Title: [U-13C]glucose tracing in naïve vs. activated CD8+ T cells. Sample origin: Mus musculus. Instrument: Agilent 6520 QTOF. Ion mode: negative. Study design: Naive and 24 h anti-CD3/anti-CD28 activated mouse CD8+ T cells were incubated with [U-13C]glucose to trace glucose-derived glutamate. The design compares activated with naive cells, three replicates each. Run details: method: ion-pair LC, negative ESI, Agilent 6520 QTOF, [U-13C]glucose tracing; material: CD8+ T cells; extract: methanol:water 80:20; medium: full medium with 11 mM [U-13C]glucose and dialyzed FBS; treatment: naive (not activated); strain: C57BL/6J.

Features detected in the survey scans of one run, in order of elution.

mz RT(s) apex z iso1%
176.999 19 2.1e3 - -
264.999 19 1.4e3 - -
287.010 19 1.3e3 - -
299.005 19 1.2e3 - -
433.015 19 1.1e3 - -
182.992 20 2.2e3 - -
327.000 20 1.5e3 - -
351.010 20 1.3e3 - -
218.993 20 1.2e3 - -
387.017 20 1.2e3 - -
289.007 20 1.2e3 - -
417.015 20 1.1e3 - -
467.014 20 1.1e3 - -
393.008 20 1.4e3 - -
419.015 20 1.2e3 - -
257.001 20 1.2e3 - -
223.010 20 1.2e3 - -
319.004 20 1.5e3 - -
269.001 20 1.3e3 - -
379.004 20 1.2e3 - -
415.014 20 1.1e3 - -
301.009 21 1.5e3 - -
331.004 21 1.1e3 - -
431.014 21 1.2e3 - -
423.011 21 1.5e3 - -
359.006 21 1.2e3 - -
425.012 21 1.1e3 - -
337.013 22 1.4e3 - -
289.010 22 1.3e3 - -
287.006 22 1.1e3 - -
291.009 22 1.8e3 - -
345.000 22 1.1e3 - -
455.016 22 1.2e3 - -
341.007 22 1.8e3 - -
361.005 22 1.7e3 - -
417.010 22 1.2e3 - -
187.049 22 1.1e3 - -
371.014 22 1.1e3 - -
489.017 23 1.2e3 - -
299.010 23 1.2e3 - -
273.015 23 1.4e3 - -
419.020 23 1.1e3 - -
487.021 23 1.1e3 - -
407.013 23 1.1e3 - -
264.996 23 1.6e3 - -
345.007 23 1.1e3 - -
355.014 24 1.6e3 - -
415.018 24 1.1e3 - -
359.006 24 1.5e3 - -
231.001 24 1.2e3 - -
339.007 25 1.5e3 - -
162.840 25 1.4e3 - -
343.009 25 1.7e3 - -
241.006 25 1.6e3 - -
321.010 25 1.4e3 - -
331.002 25 1.1e3 - -
247.005 26 1.2e3 - -
337.011 26 1.2e3 - -
236.997 26 1.1e3 - -
391.007 26 1.5e3 - -
269.001 26 1.4e3 - -
278.998 26 1.3e3 - -
317.007 26 1.3e3 - -
281.001 26 1.1e3 - -
144.993 26 3.4e3 - -
307.005 26 1.5e3 - -
253.001 26 1.2e3 - -
401.014 26 1.2e3 - -
411.010 26 1.1e3 - -
447.014 26 1.1e3 - -
437.016 27 1.3e3 - -
531.016 27 1.1e3 - -
435.018 27 1.1e3 - -
433.015 27 1.1e3 - -
274.998 27 1.1e3 - -
259.006 27 1.6e3 - -
294.999 27 1.2e3 - -
287.007 27 1.1e3 - -
269.003 27 1.3e3 - -
421.015 27 1.1e3 - -
381.002 28 1.1e3 - -
264.999 28 1.3e3 - -
319.009 28 1.2e3 - -
377.007 28 1.2e3 - -
349.006 28 1.1e3 - -
373.010 28 1.6e3 - -
441.016 28 1.1e3 - -
296.988 28 3.2e3 - -
187.047 28 1.5e3 - -
180.988 29 1.6e3 - -
357.008 29 1.5e3 - -
405.014 29 1.3e3 - -
351.007 29 1.3e3 - -
327.005 29 1.2e3 - -
357.003 29 1.6e3 - -
247.004 29 1.2e3 - -
225.001 29 1.1e3 - -
451.019 29 1.1e3 - -
291.009 29 1.7e3 - -
375.011 29 1.3e3 - -
379.005 29 1.2e3 - -
335.006 29 1.1e3 - -
407.010 30 1.1e3 - -
259.005 30 2.0e3 - -
265.000 30 1.6e3 - -
307.005 30 1.5e3 - -
268.999 30 1.5e3 - -
381.008 30 1.3e3 - -
327.002 30 1.3e3 - -
295.001 30 1.3e3 - -
385.002 30 1.2e3 - -
337.015 31 1.4e3 - -
469.018 31 1.3e3 - -
389.010 31 1.3e3 - -
241.010 31 2.0e3 - -
391.007 31 1.4e3 - -
319.007 31 1.4e3 - -
439.017 31 1.2e3 - -
145.042 31 1.2e3 - -
180.991 32 1.3e3 - -
487.019 32 1.3e3 - -
397.009 32 1.1e3 - -
251.003 32 1.1e3 - -
305.017 32 1.1e3 - -
329.004 32 1.2e3 - -
277.000 32 1.7e3 - -
231.000 33 1.1e3 - -
269.003 33 1.3e3 - -
317.012 33 1.1e3 - -
353.010 33 1.1e3 - -
377.011 33 1.1e3 - -
431.012 33 1.1e3 - -
244.995 34 2.3e3 - -
209.006 34 1.8e3 - -
281.000 34 1.1e3 - -
264.998 34 1.4e3 - -
393.009 34 1.4e3 - -
263.002 34 1.1e3 - -
127.003 34 1.1e3 - -
327.008 34 1.1e3 - -
355.015 34 1.6e3 - -
268.999 34 1.5e3 - -
375.007 34 1.4e3 - -
276.998 34 2.0e3 - -
191.009 34 1.1e3 - -
323.011 35 1.8e3 - -
379.003 35 1.3e3 - -
218.994 35 1.3e3 - -
305.014 35 1.2e3 - -
241.009 35 1.9e3 - -
361.000 35 1.8e3 - -
274.999 35 1.2e3 - -
180.987 35 1.5e3 - -
278.994 35 1.1e3 - -
162.990 36 1.4e3 - -
265.001 36 1.3e3 - -
439.017 36 1.2e3 - -
343.008 36 1.6e3 - -
455.015 36 1.3e3 - -
433.015 36 1.1e3 - -
191.011 37 1.1e3 - -
401.018 37 1.1e3 - -
291.011 37 1.6e3 - -
399.012 37 1.2e3 - -
381.010 37 1.1e3 - -
385.011 37 1.1e3 - -
247.001 37 1.3e3 - -
471.015 38 1.1e3 - -
473.015 38 1.2e3 - -
289.008 38 1.2e3 - -
244.996 38 2.0e3 - -
339.205 38 1.9e3 1 28
351.011 38 1.3e3 - -
267.004 38 1.1e3 - -
337.011 39 1.1e3 - -
361.003 39 1.7e3 - -
265.001 39 1.2e3 - -
162.990 40 1.3e3 - -
319.003 40 1.2e3 - -
417.016 40 1.2e3 - -
371.011 40 1.2e3 - -
385.004 40 1.2e3 - -
435.015 40 1.1e3 - -
118.992 41 1.2e3 - -
279.001 41 1.1e3 - -
223.014 41 1.1e3 - -
419.017 41 1.3e3 - -
269.005 41 1.1e3 - -
225.001 41 1.1e3 - -
369.014 42 1.2e3 - -
405.017 42 1.2e3 - -
391.002 42 1.2e3 - -
273.016 42 1.2e3 - -
387.017 43 1.2e3 - -
281.003 43 1.2e3 - -
287.005 43 1.1e3 - -
180.990 43 1.5e3 - -
305.011 44 1.4e3 - -
297.157 44 1.2e3 - -
369.007 44 1.1e3 - -
357.008 45 1.4e3 - -
331.004 45 1.2e3 - -
321.009 45 1.2e3 - -
423.014 45 1.1e3 - -
289.009 45 1.2e3 - -
375.010 45 1.4e3 - -
247.003 45 1.4e3 - -
265.002 46 1.1e3 - -
218.997 46 1.1e3 - -
437.015 46 1.3e3 - -
273.019 46 1.1e3 - -
269.002 46 1.3e3 - -
423.010 46 1.2e3 - -
277.000 47 1.7e3 - -
405.014 47 1.2e3 - -
384.995 47 1.1e3 - -
273.012 47 1.3e3 - -
337.010 47 1.2e3 - -
281.002 47 1.1e3 - -
264.997 47 1.4e3 - -
393.008 47 1.3e3 - -
341.006 47 1.6e3 - -
339.007 47 1.3e3 - -
373.008 48 1.8e3 - -
309.004 48 1.5e3 - -
333.010 48 1.1e3 - -
273.014 48 1.3e3 - -
162.988 48 1.2e3 - -
278.995 48 1.2e3 - -
291.009 49 2.0e3 - -
265.002 49 1.2e3 - -
307.007 49 1.2e3 - -
337.014 49 1.3e3 - -
351.008 49 1.1e3 - -
225.002 49 1.1e3 - -
241.010 50 1.8e3 - -
301.009 50 1.2e3 - -
289.011 50 1.2e3 - -
209.005 50 1.9e3 - -
359.005 50 1.1e3 - -
311.173 51 3.5e3 1 27
321.012 51 1.1e3 - -
264.997 51 1.4e3 - -
339.204 52 2.2e3 - -
325.009 52 1.2e3 - -
247.003 52 1.4e3 - -
375.009 52 1.3e3 - -
357.008 52 1.3e3 - -
247.000 52 1.1e3 - -
180.990 53 1.1e3 - -
291.012 55 1.5e3 - -
323.012 55 1.1e3 - -
437.018 55 1.1e3 - -
194.993 56 2.0e3 - -
379.002 56 1.2e3 - -
265.002 57 1.1e3 - -
117.018 57 1.3e3 - -
379.005 57 1.1e3 - -
419.018 58 1.1e3 - -
244.994 58 1.5e3 - -
351.007 58 1.1e3 - -
259.005 58 1.5e3 - -
373.012 58 1.1e3 - -
264.998 58 1.1e3 - -
297.155 59 1.3e3 - -
180.989 59 1.3e3 - -
373.005 61 1.3e3 - -
187.046 62 1.5e3 - -
331.006 62 1.1e3 - -
335.003 64 1.1e3 - -
423.009 64 1.1e3 - -
337.018 64 1.2e3 - -
351.006 65 1.2e3 - -
187.045 65 1.4e3 - -
357.011 65 1.2e3 - -
268.997 66 1.2e3 - -
361.005 66 1.5e3 - -
291.012 66 1.3e3 - -
218.994 66 1.1e3 - -
241.012 66 1.4e3 - -
241.008 67 1.3e3 - -
361.003 67 1.6e3 - -
278.991 67 1.1e3 - -
268.999 67 1.2e3 - -
469.023 67 1.2e3 - -
194.998 67 1.3e3 - -
187.047 68 1.5e3 - -
351.004 68 1.1e3 - -
291.007 68 1.1e3 - -
209.005 69 1.3e3 - -
337.013 69 1.1e3 - -
384.943 69 1.3e3 - -
264.998 70 1.4e3 - -
259.004 70 1.3e3 - -
170.945 71 2.4e3 - -
357.007 71 1.1e3 - -
437.017 71 1.4e3 - -
325.004 71 1.3e3 - -
339.005 71 1.2e3 - -
144.042 71 1.8e3 - -
132.867 72 1.2e3 - -
341.006 72 1.2e3 - -
321.007 72 1.1e3 - -
177.003 73 1.3e3 - -
285.001 73 1.1e3 - -
269.002 73 1.4e3 - -
339.008 74 1.4e3 - -
367.011 74 1.1e3 - -
275.171 74 1.7e3 - -
341.007 74 1.6e3 - -
228.994 74 1.1e3 - -
357.011 75 1.2e3 - -
273.017 75 1.2e3 - -
475.018 75 1.1e3 - -
393.007 75 1.4e3 - -
337.013 75 1.3e3 - -
335.009 75 1.2e3 - -
375.009 75 1.6e3 - -
307.006 75 1.4e3 - -
469.023 75 1.3e3 - -
247.001 75 1.3e3 - -
487.017 75 1.2e3 - -
383.016 75 1.2e3 - -
303.005 75 1.1e3 - -
411.007 76 1.3e3 - -
327.009 76 1.1e3 - -
239.062 76 1.1e3 - -
387.014 76 1.3e3 - -
165.040 76 1.3e3 - -
180.984 76 1.2e3 - -
455.013 76 1.5e3 - -
363.010 76 1.3e3 - -
451.022 76 1.2e3 - -
245.002 76 1.2e3 - -
397.010 76 1.2e3 - -
331.003 76 1.1e3 - -
291.010 76 1.5e3 - -
379.003 76 1.4e3 - -
419.018 76 1.3e3 - -
421.019 76 1.1e3 - -
315.007 76 1.1e3 - -
241.009 77 1.8e3 - -
391.005 77 1.4e3 - -
399.016 77 1.2e3 - -
281.006 77 1.1e3 - -
299.008 77 1.1e3 - -
176.999 77 1.5e3 - -
305.012 77 1.3e3 - -
445.014 77 1.2e3 - -
467.016 77 1.1e3 - -
305.019 77 1.1e3 - -
377.011 77 1.3e3 - -
505.015 77 1.1e3 - -
349.008 77 1.1e3 - -
435.015 78 1.4e3 - -
264.998 78 1.4e3 - -
268.998 78 1.5e3 - -
473.014 78 1.3e3 - -
385.006 78 1.2e3 - -
481.019 78 1.1e3 - -
337.019 78 1.2e3 - -
413.012 78 1.1e3 - -
367.014 78 1.1e3 - -
387.017 78 1.4e3 - -
323.011 79 2.0e3 - -
415.017 79 1.2e3 - -
467.021 79 1.1e3 - -
250.148 79 1.3e3 - -
273.019 79 1.2e3 - -
281.002 79 1.2e3 - -
331.004 79 1.1e3 - -
301.010 79 1.2e3 - -
269.001 80 1.4e3 - -
401.018 80 1.3e3 - -
387.020 80 1.2e3 - -
329.004 80 1.1e3 - -
465.018 80 1.3e3 - -
277.001 80 1.2e3 - -
421.016 80 1.1e3 - -
144.995 80 2.2e3 - -
194.998 80 1.2e3 - -
457.014 80 1.4e3 - -
393.009 81 1.4e3 - -
385.011 81 1.2e3 - -
371.006 81 1.1e3 - -
475.016 81 1.3e3 - -
387.011 81 1.1e3 - -
325.009 81 1.4e3 - -
337.013 81 1.3e3 - -
425.010 81 1.1e3 - -
489.016 82 1.2e3 - -
259.004 82 1.8e3 - -
395.008 82 1.2e3 - -
180.982 82 1.1e3 - -
417.008 82 1.1e3 - -
355.014 82 1.8e3 - -
351.006 82 1.4e3 - -
209.004 82 1.4e3 - -
469.019 82 1.3e3 - -
449.012 82 1.3e3 - -
